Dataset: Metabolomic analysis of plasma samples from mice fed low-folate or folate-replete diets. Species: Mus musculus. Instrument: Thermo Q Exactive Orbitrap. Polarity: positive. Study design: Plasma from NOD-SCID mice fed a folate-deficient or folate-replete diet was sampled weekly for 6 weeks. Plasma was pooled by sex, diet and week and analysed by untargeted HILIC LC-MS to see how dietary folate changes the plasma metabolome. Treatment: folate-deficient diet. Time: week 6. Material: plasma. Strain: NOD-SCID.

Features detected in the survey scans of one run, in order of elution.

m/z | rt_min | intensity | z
135.107 | 8.75 | 2.9e5 | -
919.778 | 8.75 | 2.3e5 | -
450.047 | 8.75 | 2.3e5 | -
191.103 | 8.76 | 1.3e6 | -
234.097 | 8.76 | 9.6e5 | -
163.060 | 8.76 | 8.3e5 | -
127.039 | 8.76 | 8.1e5 | -
144.066 | 8.76 | 6.8e5 | -
744.728 | 8.76 | 5.7e5 | -
368.135 | 8.76 | 4.4e5 | -
875.291 | 8.76 | 4.4e5 | -
139.039 | 8.76 | 2.7e5 | -
109.028 | 8.76 | 2.1e5 | -
162.076 | 8.78 | 1.2e6 | -
669.179 | 8.78 | 5.6e5 | -
213.094 | 8.78 | 5.6e5 | -
230.113 | 8.78 | 5.0e5 | -
708.324 | 8.78 | 3.7e5 | -
130.050 | 8.78 | 3.6e5 | -
826.043 | 8.78 | 3.5e5 | -
743.640 | 8.80 | 7.7e5 | -
708.371 | 8.80 | 7.6e5 | -
829.065 | 8.80 | 7.3e5 | -
218.150 | 8.80 | 6.4e5 | -
323.000 | 8.80 | 5.9e5 | -
494.079 | 8.80 | 5.8e5 | -
304.100 | 8.80 | 5.7e5 | -
84.044 | 8.82 | 1.3e6 | -
787.811 | 8.82 | 1.3e6 | -
759.211 | 8.82 | 1.2e6 | -
495.075 | 8.82 | 9.9e5 | -
875.123 | 8.82 | 9.2e5 | -
822.803 | 8.82 | 8.3e5 | -
807.571 | 8.82 | 7.9e5 | -
874.751 | 8.82 | 7.8e5 | -
406.079 | 8.82 | 7.1e5 | -
274.090 | 8.82 | 7.0e5 | -
308.114 | 8.82 | 6.8e5 | -
743.491 | 8.82 | 6.4e5 | -
286.139 | 8.82 | 6.2e5 | -
